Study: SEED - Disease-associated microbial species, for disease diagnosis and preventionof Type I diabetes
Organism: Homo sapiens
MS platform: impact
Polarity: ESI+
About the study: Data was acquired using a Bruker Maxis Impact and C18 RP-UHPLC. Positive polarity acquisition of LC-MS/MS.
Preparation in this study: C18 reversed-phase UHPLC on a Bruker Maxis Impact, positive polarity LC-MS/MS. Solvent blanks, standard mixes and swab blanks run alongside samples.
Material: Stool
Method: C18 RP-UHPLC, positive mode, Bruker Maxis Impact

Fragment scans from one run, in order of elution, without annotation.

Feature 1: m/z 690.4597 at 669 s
mz,intensity
216.924,2
226.953,5
648.117,9
648.450,11
648.782,5
666.794,8
667.123,8
667.462,95
667.796,100
668.131,64
668.463,32
668.802,11
669.135,4
688.225,3
688.477,3

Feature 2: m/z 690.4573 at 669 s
mz,intensity
216.924,2
226.954,4
648.115,6
648.445,4
666.790,8
667.123,7
667.461,90
667.796,100
668.130,66
668.465,37
668.803,12
669.134,4

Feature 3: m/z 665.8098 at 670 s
mz,intensity
158.966,25
226.953,58
380.248,19
389.254,24
409.271,31
438.292,41
447.297,36
467.313,27
467.815,20
496.334,19
505.336,22
525.354,17
563.382,22
621.423,25
648.113,100
648.449,83
648.783,28
663.472,54

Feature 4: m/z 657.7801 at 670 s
mz,intensity
117.092,6
313.203,6
351.227,6
380.250,14
389.257,7
409.271,16
409.773,5
438.294,16
438.793,8
447.297,12
467.314,14
467.813,5
496.336,12
496.840,6
525.356,5
554.380,5
642.112,5
657.780,100

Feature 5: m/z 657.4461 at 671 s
mz,intensity
117.093,6
175.134,6
313.205,6
351.231,8
380.250,21
389.256,17
409.275,18
409.773,7
438.292,19
438.795,11
447.295,17
467.314,22
467.818,10
496.335,16
496.836,8
505.336,9
525.358,12
657.446,100

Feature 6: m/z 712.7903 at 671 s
mz,intensity
129.988,3
226.952,4
265.966,4
648.117,3
666.788,4
667.127,5
667.461,89
667.796,100
668.131,60
668.461,30
668.795,10
691.463,4
691.807,6
692.143,3
710.147,3
710.486,6
710.818,26
711.153,23

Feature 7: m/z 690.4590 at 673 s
mz,intensity
666.790,2
667.121,2
667.462,88
667.796,100
668.130,67
668.465,34
668.800,12
669.133,3

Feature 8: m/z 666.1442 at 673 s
mz,intensity
117.092,41
226.953,73
351.227,40
380.250,61
389.255,92
409.269,88
438.292,92
447.297,100
467.313,86
467.815,50
496.334,59
496.837,44
505.340,69
563.378,68
621.420,81
648.115,48
662.590,41
663.466,77

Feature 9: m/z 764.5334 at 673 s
mz,intensity
158.965,2
186.128,1
218.920,1
226.954,4
389.258,1
438.290,1
438.788,1
467.320,1
496.334,1
525.357,1
667.461,2
667.793,1
668.133,1
727.436,1
746.756,1
760.855,1
762.168,1
764.534,100

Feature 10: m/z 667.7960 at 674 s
mz,intensity
666.788,1
667.124,2
667.461,88
667.664,1
667.796,100
668.130,65

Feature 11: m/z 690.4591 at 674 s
mz,intensity
667.462,87
667.796,100
668.131,66
668.466,32
668.800,12
669.135,3

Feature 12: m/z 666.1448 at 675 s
mz,intensity
117.093,46
186.127,49
226.954,44
331.214,46
380.249,75
389.253,88
409.272,93
409.770,52
438.292,95
447.297,99
467.312,84
467.818,47
496.335,74
505.337,100
525.355,73
563.380,74
621.420,100
663.474,62

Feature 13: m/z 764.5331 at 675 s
mz,intensity
158.967,2
216.925,1
226.954,5
362.928,1
438.294,2
467.307,1
496.332,1
525.351,1
667.457,4
667.799,3
668.122,3
668.467,1
701.516,2
761.276,1
761.518,2
762.185,1
762.517,1
764.534,100

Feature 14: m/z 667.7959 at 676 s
mz,intensity
666.790,1
667.126,1
667.461,90
667.657,1
667.796,100
668.130,67

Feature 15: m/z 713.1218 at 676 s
mz,intensity
226.953,3
667.462,87
667.796,100
668.131,61
668.465,25
668.800,12
669.135,3
710.147,3
710.481,2
710.816,23
711.152,28
711.487,20

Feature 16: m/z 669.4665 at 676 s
mz,intensity
667.461,89
667.795,100

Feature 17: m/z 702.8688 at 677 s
mz,intensity
90.978,6
158.966,30
226.953,100
227.957,5
265.969,5
294.940,10
362.929,18
365.137,6
419.258,6
667.461,59
667.794,77
668.131,44
668.465,21
668.794,5
700.151,5
700.488,7
700.803,9
701.135,8

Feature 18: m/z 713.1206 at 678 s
mz,intensity
667.461,94
667.796,100
668.130,66
668.465,26
668.802,12
669.135,3
686.813,2
687.139,3
687.481,3
710.480,3
710.817,24
711.151,30
711.486,23

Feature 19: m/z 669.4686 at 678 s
mz,intensity
667.461,89
667.795,100

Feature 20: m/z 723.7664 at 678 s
mz,intensity
216.922,2
226.955,5
667.345,2
667.462,89
667.702,3
667.797,100
668.131,66
668.464,28
668.799,10
669.137,5
675.496,8
676.503,6
685.445,4
686.451,2

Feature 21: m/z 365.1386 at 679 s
mz,intensity
90.977,100
105.034,3
129.989,4
158.965,47
226.953,21
243.103,3
365.137,34

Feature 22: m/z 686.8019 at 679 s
mz,intensity
667.461,100
667.795,99
668.129,59
668.465,25
668.798,7
669.131,2
686.807,9

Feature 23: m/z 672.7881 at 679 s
mz,intensity
129.989,5
158.966,5
197.977,2
226.953,8
265.964,14
648.111,6
648.451,5
648.782,4
667.797,5
668.129,9
668.466,13
668.799,27
669.132,100
669.465,53
669.802,10
670.131,3
670.459,2
672.790,27

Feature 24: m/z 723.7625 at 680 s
mz,intensity
90.978,2
158.966,2
226.954,4
265.966,3
667.462,100
667.626,2
667.796,100
668.131,69
668.465,31
668.796,9
669.127,3
675.496,7
676.495,2
685.444,24
686.440,10
721.477,2

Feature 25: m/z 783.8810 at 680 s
mz,intensity
158.966,1
226.952,5
265.963,2
304.973,1
362.929,1
438.289,1
554.383,1
667.464,8
667.795,6
668.133,4
668.469,1
764.198,7
764.533,11
764.867,5
765.207,2
765.535,2
780.203,1
783.881,100

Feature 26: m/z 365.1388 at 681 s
mz,intensity
90.977,100
129.988,3
158.965,64
159.968,4
226.953,31
365.139,31

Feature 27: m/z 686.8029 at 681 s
mz,intensity
667.461,100
667.795,97
668.129,56
668.464,23
668.801,6
686.807,20

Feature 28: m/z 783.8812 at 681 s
mz,intensity
226.953,2
265.964,2
304.974,1
409.272,1
667.462,5
667.799,4
668.131,4
668.470,2
668.800,1
737.503,1
764.196,7
764.535,6
764.867,4
765.204,2
765.532,1
780.204,2
780.538,1
783.881,100

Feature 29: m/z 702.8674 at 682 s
mz,intensity
90.977,8
158.966,23
226.953,100
294.941,7
362.930,14
495.268,6
551.329,9
607.396,5
663.454,7
667.462,39
667.794,53
668.130,28
668.467,13
676.795,13
677.128,15
677.464,9
678.133,5
699.476,5

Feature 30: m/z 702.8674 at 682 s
mz,intensity
90.978,11
158.964,23
226.954,100
265.964,7
294.941,6
362.927,11
495.268,9
551.332,10
607.401,6
667.461,31
667.793,37
668.131,26
668.465,7
676.792,12
677.125,18
677.464,6
677.793,6
700.818,5

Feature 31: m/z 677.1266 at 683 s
mz,intensity
129.988,9
158.967,8
197.977,5
226.954,13
265.965,13
365.135,5
380.251,4
438.297,4
467.316,4
495.270,4
496.336,3
551.331,5
607.399,7
661.460,4
661.786,3
662.130,5
663.454,3
677.127,100

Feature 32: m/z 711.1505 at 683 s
mz,intensity
495.269,25
551.334,30
552.337,11
607.395,31
608.399,16
663.461,25
664.462,13
667.460,100
667.796,96
668.130,60
668.464,29
686.135,13
686.472,18
686.809,72
687.144,70
687.478,49
687.809,22
711.150,44

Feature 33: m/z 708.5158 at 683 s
mz,intensity
495.270,25
551.334,35
552.340,13
607.394,34
608.399,17
663.459,32
664.462,13
667.461,77
667.794,81
668.129,32
668.462,14
686.138,20
686.469,18
686.808,100
687.142,96
687.475,52
687.812,24
688.146,8

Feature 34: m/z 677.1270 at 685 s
mz,intensity
129.988,8
158.966,6
197.977,3
226.954,14
265.965,13
365.141,6
380.248,5
389.250,3
409.270,4
438.286,4
447.294,3
467.318,3
496.333,3
496.836,4
525.359,3
525.856,3
661.457,4
677.126,100

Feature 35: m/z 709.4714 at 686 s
mz,intensity
226.952,3
495.268,3
551.331,4
552.341,3
607.393,4
663.455,4
667.462,22
667.796,23
668.128,12
668.469,4
686.136,12
686.467,10
686.808,79
687.143,100
687.476,68
687.811,33
688.147,10
707.500,6

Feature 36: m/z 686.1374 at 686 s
mz,intensity
389.253,3
409.268,3
438.291,3
447.292,2
467.312,3
667.460,97
667.795,100
668.129,49
668.464,17
668.798,4
679.474,2
686.135,57

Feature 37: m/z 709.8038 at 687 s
mz,intensity
226.952,3
667.464,9
667.797,10
668.130,7
668.467,2
686.137,8
686.471,8
686.808,94
687.142,100
687.477,72
687.811,32
688.147,14
688.481,4
707.496,4

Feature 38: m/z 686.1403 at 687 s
mz,intensity
380.250,4
389.257,3
409.270,5
438.288,7
447.297,6
467.311,6
496.338,4
505.339,4
525.359,4
563.380,5
621.423,4
667.461,100
667.795,98
668.130,47
668.462,15
668.802,5
679.462,5
686.136,91

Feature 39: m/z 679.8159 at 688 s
mz,intensity
313.199,6
365.140,9
380.251,13
389.252,8
409.272,17
438.290,15
447.296,13
467.314,14
467.815,10
496.334,14
496.835,8
525.356,7
661.452,8
676.792,99
677.127,100
677.463,80
677.792,30
678.135,11

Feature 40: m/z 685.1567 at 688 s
mz,intensity
380.253,14
389.252,14
409.270,15
438.288,13
438.792,12
447.296,16
467.312,17
467.815,10
496.334,12
505.337,12
525.353,12
563.379,13
621.419,13
667.461,100
667.796,80
668.131,19
679.466,14
683.425,9

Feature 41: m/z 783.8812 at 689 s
mz,intensity
226.952,2
265.964,1
304.976,1
409.270,1
409.774,1
438.289,1
467.316,1
467.812,1
496.337,1
686.796,1
687.144,1
764.202,1
764.532,1
764.872,1
780.530,1
781.849,1
783.881,100

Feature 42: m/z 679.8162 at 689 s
mz,intensity
175.135,10
380.250,16
389.254,17
409.272,32
409.774,12
438.290,23
438.793,11
447.297,16
467.313,26
467.816,10
496.333,22
525.356,16
554.377,10
676.792,87
677.129,100
677.461,79
677.794,29
678.130,14

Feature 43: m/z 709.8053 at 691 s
mz,intensity
686.471,3
686.808,89
687.143,100
687.477,69
687.812,35
688.146,13
688.481,3

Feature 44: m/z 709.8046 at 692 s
mz,intensity
686.807,90
687.142,100
687.477,69
687.811,36
688.145,14
688.479,4

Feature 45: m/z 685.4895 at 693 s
mz,intensity
371.242,46
380.248,52
389.254,87
409.271,89
438.292,87
447.295,82
467.310,89
467.813,50
496.335,84
505.338,65
525.356,51
554.376,47
563.375,66
583.396,45
621.423,83
667.462,89
667.794,75
679.465,100

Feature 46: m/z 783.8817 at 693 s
mz,intensity
129.987,1
158.968,1
226.954,2
265.962,1
409.273,1
438.291,1
467.306,1
496.327,1
496.832,1
525.351,1
686.810,1
687.141,2
687.474,1
780.532,1
783.880,100

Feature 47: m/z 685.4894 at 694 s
mz,intensity
175.134,41
380.249,52
389.251,69
409.270,71
438.291,96
438.793,45
447.294,88
467.314,100
467.813,45
496.332,67
505.338,58
525.352,48
554.375,49
563.380,63
621.421,72
667.459,52
679.465,82
680.468,40

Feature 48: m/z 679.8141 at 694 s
mz,intensity
117.092,40
313.200,38
351.229,35
380.249,76
389.253,61
409.270,94
409.772,38
438.291,93
438.793,48
447.295,66
467.311,100
467.813,45
496.335,74
496.834,36
505.337,38
525.352,46
525.857,32
554.376,44

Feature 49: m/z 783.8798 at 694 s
mz,intensity
158.965,1
226.953,1
265.964,1
409.273,1
438.292,1
438.790,1
467.307,1
467.810,1
496.336,1
525.353,1
525.858,1
554.378,1
686.809,2
687.149,1
687.474,1
780.197,1
780.538,1
783.879,100

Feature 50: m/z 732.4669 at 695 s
mz,intensity
158.967,3
226.953,10
686.808,91
687.143,100
687.477,59
687.812,33
688.145,14
688.475,4
706.156,3
729.499,3
729.830,2
730.162,18
730.498,28
730.832,17

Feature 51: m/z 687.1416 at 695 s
mz,intensity
686.473,1
686.807,90
687.006,1
687.141,100
687.476,66

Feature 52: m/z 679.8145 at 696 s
mz,intensity
117.092,30
313.201,28
351.228,39
371.244,27
380.250,80
389.254,63
409.269,89
409.773,38
438.293,99
438.793,46
447.295,74
467.312,100
467.814,51
496.332,72
496.836,31
505.339,37
525.356,50
554.377,36

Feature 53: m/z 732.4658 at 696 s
mz,intensity
226.952,8
265.965,2
686.808,100
687.142,93
687.252,2
687.476,66
687.812,34
688.146,13
688.480,4
688.818,2
706.156,3
706.481,2
706.826,3
730.163,22
730.496,26
730.830,21

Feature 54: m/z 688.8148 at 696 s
mz,intensity
686.806,86
687.141,100

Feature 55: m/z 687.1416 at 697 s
mz,intensity
686.467,1
686.807,89
687.141,100
687.475,66

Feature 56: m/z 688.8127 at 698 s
mz,intensity
686.807,86
687.141,100

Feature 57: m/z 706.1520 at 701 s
mz,intensity
226.953,7
686.807,96
687.142,100
687.477,61
687.812,25
688.147,9
706.155,26

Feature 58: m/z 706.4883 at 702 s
mz,intensity
226.953,5
686.807,95
687.142,100
687.477,58
687.811,24
688.146,9
706.489,34

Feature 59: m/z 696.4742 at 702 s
mz,intensity
117.092,2
158.965,5
175.136,2
186.124,2
216.925,3
218.923,2
226.952,7
409.273,2
438.292,3
467.811,2
496.336,2
554.382,2
672.460,1
681.135,2
681.472,2
693.135,2
693.478,2
696.473,100

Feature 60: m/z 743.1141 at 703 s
mz,intensity
90.978,4
129.988,8
158.966,9
226.954,29
265.964,46
362.927,5
401.942,4
469.931,4
686.808,96
687.141,100
687.478,69
687.811,33
688.146,11
688.480,7
696.135,5
696.475,5
725.002,5
739.511,4

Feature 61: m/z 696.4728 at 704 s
mz,intensity
158.965,3
216.924,3
218.923,5
226.953,10
380.249,3
409.270,4
438.287,5
447.292,4
467.312,4
467.820,3
496.329,3
496.840,3
680.795,3
681.140,3
692.801,3
692.980,4
693.476,4
696.473,100

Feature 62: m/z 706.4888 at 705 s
mz,intensity
158.966,1
226.953,5
686.807,46
687.142,42
687.476,26
687.810,10
688.145,3
706.489,100

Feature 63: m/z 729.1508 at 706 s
mz,intensity
226.954,3
686.807,30
687.140,32
687.478,18
687.809,8
688.148,4
705.482,8
705.816,11
706.155,93
706.489,100
706.823,65
707.158,33
707.494,14
707.827,4
725.507,3
725.834,2

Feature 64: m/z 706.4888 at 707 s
mz,intensity
158.965,1
226.953,3
686.807,19
687.142,19
687.477,11
687.812,5
688.145,2
706.489,100

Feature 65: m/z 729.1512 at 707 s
mz,intensity
686.811,11
687.142,10
687.471,7
687.810,2
705.482,5
705.816,5
706.155,94
706.489,100
706.824,66
707.158,33
707.493,13
707.825,5

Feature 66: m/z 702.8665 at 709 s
mz,intensity
90.977,7
158.966,22
226.953,100
362.928,19
380.248,8
389.254,13
409.269,13
438.289,16
438.794,8
447.294,15
467.313,13
467.810,11
496.331,9
496.838,7
505.339,9
525.352,10
554.372,10
679.467,13

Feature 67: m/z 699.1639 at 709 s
mz,intensity
158.966,23
226.953,100
351.229,12
362.927,13
380.250,20
389.253,13
409.268,23
438.293,33
447.296,20
467.312,22
467.815,13
496.332,23
525.358,16
554.372,12
696.138,58
696.473,66
696.809,40
697.140,25

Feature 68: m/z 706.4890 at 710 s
mz,intensity
226.952,1
686.807,3
687.141,3
687.476,2
687.808,1
706.488,100

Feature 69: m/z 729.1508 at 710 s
mz,intensity
686.807,2
706.153,91
706.488,100
706.823,65
707.158,34
707.491,14
707.826,4

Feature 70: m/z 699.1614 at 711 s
mz,intensity
158.966,24
226.954,100
380.248,23
389.254,22
409.270,27
409.770,14
438.292,34
438.792,18
447.294,24
467.315,41
496.331,26
525.357,21
554.375,17
679.466,14
696.142,29
696.475,40
696.802,26
697.137,16

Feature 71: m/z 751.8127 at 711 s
mz,intensity
226.953,5
706.154,98
706.383,2
706.490,100
706.820,66
707.100,2
707.157,31
707.489,13
707.814,4
725.834,2
730.154,2
730.489,3
749.171,3
749.510,22
749.842,21
749.957,2
750.177,18

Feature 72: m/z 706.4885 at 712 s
mz,intensity
226.953,1
686.807,1
687.141,1
687.476,1
706.488,100

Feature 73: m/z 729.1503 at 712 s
mz,intensity
706.154,91
706.489,100
706.823,66
707.157,33
707.491,13
707.828,4

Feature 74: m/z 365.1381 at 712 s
mz,intensity
90.978,100
158.965,74
226.953,34
365.139,41
